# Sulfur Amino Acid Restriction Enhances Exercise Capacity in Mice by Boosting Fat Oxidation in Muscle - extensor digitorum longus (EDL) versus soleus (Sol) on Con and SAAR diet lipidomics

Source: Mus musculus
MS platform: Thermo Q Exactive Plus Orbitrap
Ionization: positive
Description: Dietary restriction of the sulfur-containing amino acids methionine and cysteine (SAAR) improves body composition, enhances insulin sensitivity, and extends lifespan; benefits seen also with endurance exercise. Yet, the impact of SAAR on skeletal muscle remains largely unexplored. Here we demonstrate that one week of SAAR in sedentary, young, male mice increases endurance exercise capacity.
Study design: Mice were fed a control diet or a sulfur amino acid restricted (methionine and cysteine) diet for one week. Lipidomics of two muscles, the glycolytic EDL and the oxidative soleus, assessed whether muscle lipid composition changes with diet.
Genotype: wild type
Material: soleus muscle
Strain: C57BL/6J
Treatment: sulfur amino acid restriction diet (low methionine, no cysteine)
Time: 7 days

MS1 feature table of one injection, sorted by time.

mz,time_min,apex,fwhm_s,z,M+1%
722.511,14.14,1.0e6,10,1,57
753.586,14.14,5.6e5,8,1,43
458.101,14.17,5.7e5,10,1,31
746.509,14.17,4.7e5,10,1,50
482.362,14.17,3.4e5,8,1,39
735.202,14.19,7.3e5,11,1,46
794.566,14.19,4.4e5,10,1,72
536.164,14.21,9.7e5,8,1,46
733.929,14.21,6.6e5,10,1,46
792.619,14.21,4.1e5,6,1,49
649.518,14.26,9.4e5,11,1,49
725.531,14.26,4.7e5,10,-,-
789.854,14.26,3.1e5,8,-,-
812.517,14.28,2.4e6,11,1,43
812.554,14.28,2.3e6,10,1,52
631.446,14.28,7.5e5,8,1,41
622.540,14.28,3.8e5,7,1,30
674.510,14.30,7.5e5,11,1,42
706.574,14.30,3.6e5,12,1,54
757.622,14.33,1.7e6,10,1,51
788.556,14.35,3.8e5,11,1,51
429.372,14.37,2.8e6,22,1,36
795.597,14.37,1.4e6,12,-,-
759.907,14.37,7.7e5,6,-,-
733.621,14.40,2.1e6,12,-,-
761.255,14.40,1.4e6,6,-,-
771.572,14.40,8.1e5,8,2,81
586.437,14.40,7.3e5,11,1,52
819.639,14.40,3.2e5,14,-,-
798.540,14.42,8.1e5,12,1,39
760.923,14.42,4.0e5,11,3,173
846.598,14.44,1.7e6,12,1,66
692.521,14.44,1.5e6,10,1,38
760.910,14.44,5.9e5,12,1,29
793.556,14.47,1.7e6,10,-,-
816.553,14.49,2.6e6,11,1,47
728.603,14.49,1.1e6,11,1,53
818.636,14.49,5.1e5,14,-,-
650.644,14.49,5.0e5,15,1,36
561.560,14.49,4.8e5,12,1,49
536.466,14.51,3.0e6,10,1,34
563.575,14.51,2.1e6,8,1,36
783.636,14.51,1.1e6,10,1,52
814.570,14.51,1.1e6,18,1,54
552.404,14.51,9.4e5,8,1,39
607.390,14.51,8.9e5,10,1,42
732.590,14.51,5.1e5,8,-,-
384.325,14.51,3.9e5,11,1,29
800.518,14.51,3.9e5,11,1,66
437.434,14.51,3.9e5,11,-,-
747.877,14.51,3.6e5,8,1,46
986.883,14.51,3.5e5,10,-,-
666.599,14.51,3.1e5,8,-,-
730.538,14.54,8.1e5,10,1,47
385.273,14.54,7.8e5,8,1,25
667.612,14.54,6.3e5,8,1,60
444.419,14.54,4.9e5,8,-,-
266.283,14.54,4.9e5,10,-,-
749.184,14.54,4.0e5,8,-,-
729.650,14.54,4.0e5,8,1,58
279.158,14.54,3.9e5,10,-,-
394.221,14.54,3.2e5,28,-,-
865.642,14.54,3.1e5,8,-,-
840.585,14.54,3.1e5,7,-,-
440.349,14.56,2.9e6,7,1,31
537.878,14.56,2.4e6,8,1,18
597.936,14.56,1.7e6,8,1,16
770.605,14.56,1.6e6,7,1,56
641.302,14.56,1.6e6,10,1,28
698.263,14.56,1.5e6,7,1,34
657.592,14.56,1.4e6,12,1,45
396.383,14.56,1.3e6,7,1,27
683.607,14.56,1.1e6,10,1,45
358.200,14.56,9.1e5,8,-,-
607.507,14.56,8.8e5,10,1,40
517.472,14.56,7.5e5,6,-,-
404.315,14.56,6.4e5,7,1,37
364.260,14.56,6.2e5,8,-,-
707.605,14.56,5.4e5,8,1,51
663.452,14.56,5.2e5,10,1,51
505.472,14.56,5.0e5,6,-,-
580.492,14.56,4.8e5,8,1,30
478.316,14.56,4.7e5,10,1,38
458.362,14.56,4.4e5,6,-,-
468.477,14.56,4.3e5,11,1,35
535.883,14.56,4.2e5,8,-,-
463.425,14.56,4.2e5,6,1,40
952.743,14.56,4.0e5,10,1,50
702.649,14.56,4.0e5,17,-,-
288.289,14.56,3.9e5,7,-,-
376.211,14.56,3.8e5,24,-,-
465.465,14.56,3.7e5,10,-,-
759.671,14.56,3.7e5,7,-,-
776.615,14.56,3.6e5,6,-,-
552.571,14.56,3.5e5,7,-,-
773.731,14.56,3.5e5,7,-,-
936.748,14.56,3.5e5,11,1,78
555.889,14.56,3.3e5,8,-,-
544.456,14.56,3.3e5,7,-,-
537.914,14.56,3.1e5,10,-,-
665.654,14.58,2.4e6,11,1,41
531.407,14.58,2.2e6,8,1,31
860.615,14.58,2.1e6,10,1,50
723.600,14.58,1.1e6,8,1,51
413.265,14.58,9.6e5,7,-,-
600.498,14.58,7.7e5,7,-,-
788.722,14.58,7.4e5,10,1,58
451.450,14.58,7.1e5,10,1,32
769.557,14.58,6.3e5,7,-,-
714.658,14.58,6.2e5,11,-,-
369.351,14.58,5.2e5,8,-,-
717.613,14.58,4.8e5,14,1,46
425.376,14.58,4.6e5,10,1,35
772.727,14.58,3.8e5,10,-,-
774.707,14.58,3.8e5,43,-,-
423.361,14.58,3.7e5,8,-,-
703.653,14.58,3.4e5,7,-,-
746.569,14.58,3.3e5,11,-,-
423.418,14.58,3.2e5,7,-,-
802.738,14.58,3.2e5,8,1,70
800.722,14.58,3.1e5,11,1,49
427.392,14.58,3.1e5,6,-,-
752.548,14.60,2.0e6,7,1,25
798.599,14.60,1.5e6,15,1,47
665.595,14.60,4.4e5,12,-,-
780.589,14.60,3.9e5,4,-,-
746.510,14.60,3.8e5,7,-,-
538.518,14.63,1.4e6,6,1,37
804.551,14.63,1.1e6,7,1,41
520.508,14.63,8.0e5,7,-,-
872.556,14.63,6.4e5,6,-,-
893.655,14.63,5.1e5,12,-,-
835.369,14.65,2.2e6,14,1,52
845.586,14.65,6.6e5,14,2,113
832.295,14.65,3.4e5,10,-,-
834.333,14.67,4.6e5,11,1,55
834.250,14.67,3.0e5,10,-,-
833.831,14.70,2.7e6,7,1,59
836.920,14.70,3.6e5,14,-,-
951.713,14.70,3.6e5,14,-,-
892.654,14.72,5.9e5,18,-,-
834.879,14.72,4.8e5,14,-,-
785.894,14.72,4.1e5,14,1,63
836.375,14.74,1.1e6,11,1,31
833.841,14.77,1.1e6,11,1,61
814.612,14.77,8.0e5,10,-,-
787.304,14.77,4.8e5,11,1,46
780.552,14.77,4.1e5,7,1,46
822.095,14.77,3.6e5,8,-,-
833.822,14.79,1.2e6,6,-,-
778.565,14.79,4.7e5,12,-,-
811.337,14.79,3.5e5,7,1,43
832.584,14.81,1.7e6,10,1,47
647.457,14.81,5.0e5,10,1,35
735.572,14.81,3.1e5,26,-,-
809.651,14.83,8.8e5,17,-,-
806.603,14.83,5.5e5,19,1,67
445.367,14.86,7.3e5,11,1,46
863.623,14.86,3.7e5,10,-,-
790.575,14.86,3.5e5,19,-,-
842.566,14.86,3.3e5,7,-,-
820.584,14.88,2.3e6,11,1,56
556.492,14.88,7.9e5,11,1,33
772.585,14.88,5.1e5,12,1,51
495.404,14.90,9.6e5,11,1,27
793.270,14.90,9.4e5,12,1,49
909.668,14.90,6.7e5,12,1,72
651.514,14.90,6.2e5,7,1,32
797.650,14.90,5.7e5,11,1,52
580.602,14.90,3.5e5,11,-,-
829.679,14.90,3.3e5,8,1,45
893.673,14.90,3.1e5,11,-,-
840.627,14.93,7.2e5,11,-,-
792.835,14.93,4.7e5,7,1,34
610.183,14.95,1.1e6,11,1,51
791.846,14.95,9.4e5,6,1,50
624.416,14.95,7.6e5,10,1,38
694.495,14.95,5.3e5,8,1,59
708.510,14.95,3.6e5,8,-,-
354.278,14.95,3.3e5,8,-,-
639.374,14.95,3.1e5,7,-,-
934.733,14.97,1.2e6,17,1,51
439.251,14.97,6.5e5,10,1,12
879.657,14.97,6.2e5,11,1,47
475.377,14.97,3.4e5,14,1,36
814.534,15.00,3.0e6,19,1,53
778.575,15.00,8.0e5,10,1,55
676.527,15.02,6.6e5,14,1,51
627.533,15.02,5.5e5,11,1,49
625.575,15.02,5.4e5,14,1,41
545.455,15.02,3.9e5,10,1,37
341.304,15.02,3.5e5,11,-,-
540.461,15.04,1.7e6,8,1,37
918.738,15.04,3.4e5,18,-,-
780.554,15.04,3.2e5,15,-,-
796.619,15.07,2.8e6,10,1,58
773.632,15.07,7.9e5,8,-,-
738.543,15.07,5.5e5,11,1,64
311.257,15.07,4.4e5,10,-,-
960.748,15.09,1.8e6,15,1,58
